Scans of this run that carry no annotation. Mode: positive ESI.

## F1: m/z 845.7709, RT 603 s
261.2217 <0.08> 545.4554 <0.11> 546.4594 <0.20> 547.4710 <0.34> 548.4748 <0.62> 549.4877 <0.58> 550.4910 <1.00> 571.4713 <0.33> 572.4751 <0.72> 573.4872 <0.47>
574.4908 <0.95> 575.5023 <0.07> 576.5060 <0.15> 599.5000 <0.14> 600.5057 <0.32> 602.5218 <0.11> 810.7018 <0.13> 828.7147 <0.55>

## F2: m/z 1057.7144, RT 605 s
116.9656 <0.05> 195.0354 <1.00> 355.0631 <0.02> 863.7141 <0.13> 870.7433 <0.03> 875.7251 <0.11> 899.7015 <0.11> 975.7590 <0.11> 1004.7588 <0.03> 1040.6951 <0.03>
1057.7262 <0.45>

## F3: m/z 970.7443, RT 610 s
203.1796 <0.04> 269.2261 <0.03> 287.2357 <0.03> 311.2358 <0.04> 339.2887 <0.14> 385.2697 <0.03> 623.5020 <0.27> 625.5167 <1.00> 647.5057 <0.04> 649.5170 <0.72>
651.5336 <0.09> 671.4986 <0.15> 697.5154 <0.06> 953.7581 <0.26> 967.6588 <0.04>

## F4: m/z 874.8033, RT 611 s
551.4939 <0.05> 552.5030 <0.06> 573.4868 <0.22> 574.4871 <0.88> 575.4934 <1.00> 576.5043 <0.72> 577.5076 <0.76> 578.5233 <0.07> 600.4893 <0.05> 601.5159 <0.26>
602.5213 <0.79> 603.5239 <0.95> 839.7435 <0.05> 857.7455 <0.40> 872.0137 <0.05>

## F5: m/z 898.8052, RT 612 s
287.2363 <0.07> 288.2399 <0.07> 575.5012 <0.35> 576.5047 <1.00> 577.5079 <0.99> 578.5231 <0.07> 579.5217 <0.07> 598.4880 <0.16> 599.4945 <0.26> 600.5042 <0.26>
601.5066 <0.34> 602.5214 <0.10> 603.5252 <0.10> 624.5052 <0.20> 625.5079 <0.30> 626.5201 <0.10> 627.5211 <0.14> 881.7464 <0.70>

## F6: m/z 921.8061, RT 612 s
311.2367 <0.06> 312.2403 <0.03> 313.2734 <0.06> 314.2771 <0.03> 574.4872 <0.04> 575.5016 <0.62> 576.5049 <1.00> 599.5009 <0.13> 600.5047 <0.24> 602.5222 <0.04>
622.4892 <0.06> 623.5013 <0.09> 624.5044 <0.22> 647.5021 <0.11> 648.5030 <0.31> 650.5190 <0.06> 904.7427 <0.34> 918.8051 <0.03>

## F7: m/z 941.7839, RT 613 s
551.5102 <0.03> 552.5026 <0.04> 575.4998 <0.11> 576.4893 <0.03> 576.5076 <0.04> 600.5059 <0.04> 601.5045 <0.04> 602.5136 <0.05> 605.5604 <0.03> 606.5633 <0.05>
625.5108 <0.06> 625.5264 <0.03> 626.5186 <0.21> 628.5316 <0.13> 630.5474 <0.03> 632.5678 <0.05> 924.7693 <0.16> 941.7949 <1.00>

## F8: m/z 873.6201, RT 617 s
261.2219 <0.04> 263.2379 <0.07> 264.2410 <0.03> 313.2746 <0.03> 573.4875 <0.38> 574.4908 <0.54> 575.5017 <0.96> 576.5044 <1.00> 577.5182 <0.19> 578.5218 <0.29>
599.5026 <0.71> 600.5056 <0.89> 601.5191 <0.25> 602.5213 <0.44> 838.7349 <0.10> 855.7410 <0.05> 856.7449 <0.75> 870.9615 <0.05>

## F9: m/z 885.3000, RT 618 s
264.2681 <0.08> 563.5018 <0.56> 564.5089 <0.08> 575.4999 <0.16> 576.5056 <0.08> 580.8275 <0.37> 581.8317 <0.23> 585.4868 <0.10> 586.5911 <0.08> 587.5024 <0.10>
599.5011 <0.18> 600.5047 <0.08> 611.5011 <0.13> 612.8841 <0.20> 613.8894 <0.10> 866.8304 <0.47> 867.7404 <0.15> 885.2877 <1.00>

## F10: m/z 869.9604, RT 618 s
184.0697 <0.17> 524.4720 <0.31> 535.4608 <0.99> 537.4764 <0.63> 549.4778 <0.61> 549.4982 <0.52> 561.4822 <1.00> 563.4953 <0.23> 563.5154 <0.30> 572.5648 <0.93>
573.4651 <0.23> 575.4975 <0.19> 575.5083 <0.23> 577.5364 <0.14> 596.4566 <0.19> 598.5790 <0.14> 598.6180 <0.29> 811.6555 <0.50>

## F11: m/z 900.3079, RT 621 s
339.2900 <0.07> 550.4906 <0.06> 575.5016 <0.16> 576.5052 <0.25> 577.5153 <0.21> 578.5200 <0.28> 599.5010 <0.56> 600.5053 <0.94> 601.5157 <0.63> 602.5212 <1.00>
603.5278 <0.29> 604.5359 <0.44> 625.5148 <0.16> 626.5197 <0.32> 628.5371 <0.07> 864.7468 <0.08> 882.7593 <0.66> 900.3090 <0.16>

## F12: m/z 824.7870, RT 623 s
523.4705 <0.12> 524.4744 <0.33> 525.4784 <0.31> 549.4869 <0.24> 550.4904 <0.83> 551.4940 <1.00> 552.5052 <0.25> 553.5089 <0.28> 577.5168 <0.06> 578.5212 <0.26>
579.5256 <0.34> 807.7299 <0.02>

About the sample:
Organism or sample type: Homo sapiens
Treatment: aromatase inhibitor therapy
Method: positive mode
Time: 3 months
Clinical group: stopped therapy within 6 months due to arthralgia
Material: serum
Dataset: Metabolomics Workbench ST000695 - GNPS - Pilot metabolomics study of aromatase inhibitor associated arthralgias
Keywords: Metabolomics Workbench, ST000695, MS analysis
